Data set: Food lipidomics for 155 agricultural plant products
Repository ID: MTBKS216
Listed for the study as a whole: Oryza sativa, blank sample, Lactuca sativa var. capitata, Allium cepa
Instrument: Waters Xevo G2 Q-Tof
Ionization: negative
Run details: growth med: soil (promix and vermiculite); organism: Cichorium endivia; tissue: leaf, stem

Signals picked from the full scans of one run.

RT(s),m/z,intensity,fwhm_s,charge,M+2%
284,944.483,6.9e2,5,-,-
284,688.553,3.7e2,6,-,-
284,870.621,1.9e2,5,-,-
284,1005.461,1.8e2,6,-,-
285,1005.550,4.8e2,7,-,-
285,219.845,3.6e2,4,-,-
285,1018.535,3.5e2,6,-,-
285,981.511,3.2e2,6,-,-
285,1025.550,3.0e2,5,-,-
285,844.598,2.9e2,12,-,-
285,976.524,2.6e2,5,-,-
286,1009.547,5.8e2,8,-,-
286,1002.545,4.6e2,4,-,-
286,956.512,3.3e2,5,-,-
286,709.484,2.1e2,4,-,-
287,858.623,2.1e2,6,1,-
288,902.661,6.4e2,5,-,-
288,742.535,4.7e2,10,-,-
288,929.657,4.5e2,9,-,-
288,106.040,1.6e2,9,-,-
290,886.666,6.7e2,6,-,-
290,994.484,5.6e2,6,1,-
290,854.604,4.8e2,4,-,-
291,887.656,3.5e2,5,-,-
291,890.659,2.8e2,6,-,-
292,829.585,4.5e2,5,-,-
292,685.478,4.2e2,9,-,-
292,843.579,3.2e2,2,-,-
292,812.548,2.8e2,4,-,-
292,127.050,1.9e2,1,-,-
292,843.602,1.7e2,6,-,-
292,826.568,4.5e2,1,-,-
292,745.544,3.6e2,3,-,-
292,1018.667,2.9e2,4,-,-
293,1018.685,3.9e2,2,-,-
293,714.521,3.5e2,3,-,-
293,689.566,3.3e2,4,-,-
293,696.479,2.8e2,7,-,-
293,824.538,2.8e2,8,-,-
293,856.606,6.2e2,9,-,-
293,831.587,5.1e2,7,-,-
293,744.558,4.6e2,6,-,-
293,144.881,4.2e2,7,-,-
293,800.547,3.6e2,5,-,-
293,148.055,2.3e2,11,-,-
293,1000.519,2.1e2,13,-,-
293,672.562,3.1e2,4,-,-
293,662.565,2.7e2,2,-,-
293,142.882,1.7e2,2,-,-
293,840.586,6.0e2,3,1,-
293,663.556,3.1e2,2,-,-
293,786.568,1.9e2,3,-,-
293,124.052,1.8e2,6,-,-
294,199.806,3.5e2,2,-,-
294,669.452,3.5e2,1,-,-
294,1051.509,3.2e2,6,-,-
294,926.491,6.4e2,5,-,-
294,928.490,4.2e2,3,-,-
294,950.541,4.0e2,5,-,-
294,959.620,2.6e2,4,-,-
294,1111.502,2.4e2,5,-,-
294,167.880,2.2e2,3,-,-
294,742.550,1.6e2,2,-,-
295,487.421,6.1e2,4,-,-
295,987.484,5.7e2,3,-,-
295,976.511,5.1e2,3,-,-
295,451.356,3.8e2,4,-,-
295,977.544,2.8e2,4,-,-
295,697.471,2.8e2,3,-,-
295,685.585,5.3e2,5,-,-
295,857.599,3.9e2,2,-,-
295,940.521,2.0e2,4,-,-
296,1050.497,6.9e2,4,-,-
296,973.544,6.7e2,5,-,-
296,770.581,6.1e2,5,-,-
297,988.488,7.3e2,5,-,-
297,845.664,6.3e2,6,-,-
297,814.562,4.9e2,3,-,-
297,768.568,7.3e2,3,-,-
297,158.978,6.2e2,9,-,-
297,949.536,4.4e2,6,-,-
297,1004.537,2.0e2,7,-,-
297,320.719,1.8e2,4,-,-
297,1005.502,1.8e2,3,-,-
297,736.542,1.7e2,3,-,-
298,684.577,6.8e2,5,-,-
298,654.568,6.2e2,5,-,-
298,798.565,5.0e2,4,1,-
298,644.543,3.9e2,3,-,-
298,671.561,3.1e2,3,-,-
298,992.515,3.0e2,3,-,-
298,694.465,1.6e2,3,-,-
298,824.556,2.2e2,3,1,-
299,1001.536,5.4e2,4,-,-
299,638.590,3.3e2,2,-,-
299,1021.498,2.3e2,3,-,-
299,714.513,1.8e2,6,-,-
299,677.557,1.7e2,3,-,-
299,693.452,5.5e2,3,-,-
299,803.572,4.8e2,1,-,-
299,515.409,3.9e2,3,-,-
299,771.573,2.0e2,2,-,-
299,933.518,1.8e2,2,-,-
299,974.543,1.6e2,2,-,-
299,816.551,1.6e2,3,-,-
300,459.423,7.4e2,3,-,-
300,594.434,3.7e2,2,-,-
300,800.552,3.0e2,3,-,-
300,828.577,6.0e2,1,-,-
300,1013.547,4.3e2,3,-,-
300,913.669,2.9e2,5,-,-
300,461.402,4.2e2,2,-,-
300,856.604,3.4e2,3,-,-
300,859.633,2.5e2,2,-,-
300,148.052,2.1e2,1,-,-
300,692.429,2.0e2,5,-,-
300,1112.499,2.0e2,2,-,-
300,997.709,5.5e2,2,-,-
300,830.668,4.2e2,6,-,-
300,996.702,4.1e2,3,-,-
300,803.557,3.3e2,2,-,-
300,755.563,3.3e2,4,-,-
300,825.537,2.1e2,2,-,-
301,1099.707,5.0e2,1,1,-
301,814.559,4.8e2,3,-,-
301,912.691,2.9e2,3,-,-
301,914.681,2.7e2,2,-,-
301,142.884,2.5e2,4,-,-
301,877.668,2.5e2,2,-,-
301,824.568,2.4e2,3,-,-
301,841.574,3.8e2,3,-,-
301,826.553,3.7e2,8,-,-
301,195.814,2.8e2,3,-,-
301,462.400,2.4e2,3,-,-
301,944.528,1.6e2,2,-,-
302,989.641,7.0e2,4,1,-
302,559.473,4.6e2,3,-,-
302,685.483,2.8e2,4,-,-
302,996.681,2.0e2,2,-,-
302,1600.240,1.8e2,2,-,-
302,959.514,1.8e2,4,-,-
302,984.526,6.2e2,3,-,-
302,916.675,2.6e2,2,-,-
302,991.519,2.5e2,3,-,-
302,1040.525,2.0e2,3,-,-
302,913.681,5.2e2,3,-,-
302,1010.490,2.2e2,2,-,-
302,932.612,2.0e2,1,-,-
302,988.620,6.8e2,2,-,-
302,945.522,5.3e2,3,-,-
302,942.651,5.1e2,2,-,-
303,999.505,6.0e2,2,-,-
303,1043.683,3.2e2,5,-,-
303,144.878,2.5e2,3,-,-
303,840.575,5.9e2,3,-,-
303,943.482,5.9e2,1,-,-
303,968.538,3.4e2,2,-,-
303,532.438,2.8e2,2,-,-
303,961.488,2.5e2,4,-,-
303,697.472,2.5e2,1,-,-
303,995.533,3.5e2,3,-,-
303,768.551,2.2e2,3,-,-
303,838.560,1.7e2,2,-,-
303,125.036,1.5e2,2,-,-
303,637.505,3.9e2,4,-,-
303,1011.547,3.3e2,3,-,-
303,752.340,3.2e2,3,-,-
303,803.565,3.0e2,3,-,-
303,199.806,2.0e2,2,-,-
304,928.622,4.3e2,2,-,-
304,996.533,3.1e2,2,-,-
304,973.538,3.0e2,2,-,-
304,1015.510,2.8e2,3,-,-
304,719.506,4.4e2,2,-,-
304,1038.475,3.9e2,2,-,-
304,142.887,3.8e2,4,-,-
304,1012.553,2.9e2,2,-,-
304,826.566,2.1e2,2,-,-
304,943.495,6.1e2,2,-,-
304,828.582,5.2e2,3,-,-
304,772.587,3.2e2,2,-,-
304,868.638,3.0e2,5,-,-
304,932.635,1.6e2,1,-,-
305,830.589,6.2e2,6,-,-
305,944.496,6.1e2,3,1,33
305,627.475,3.5e2,2,-,-
305,981.537,3.0e2,2,-,-
305,820.569,1.9e2,3,-,-
305,989.505,3.4e2,3,-,-
305,199.805,3.0e2,1,-,-
305,1005.481,2.8e2,2,-,-
305,816.580,2.8e2,1,-,-
305,1083.495,3.8e2,2,-,-
305,1014.499,3.5e2,5,-,-
305,144.882,3.4e2,5,-,-
305,219.845,3.1e2,3,-,-
305,959.489,7.3e2,4,-,-
305,858.619,6.2e2,2,-,-
305,926.608,4.3e2,2,-,-
305,696.469,3.9e2,5,-,-
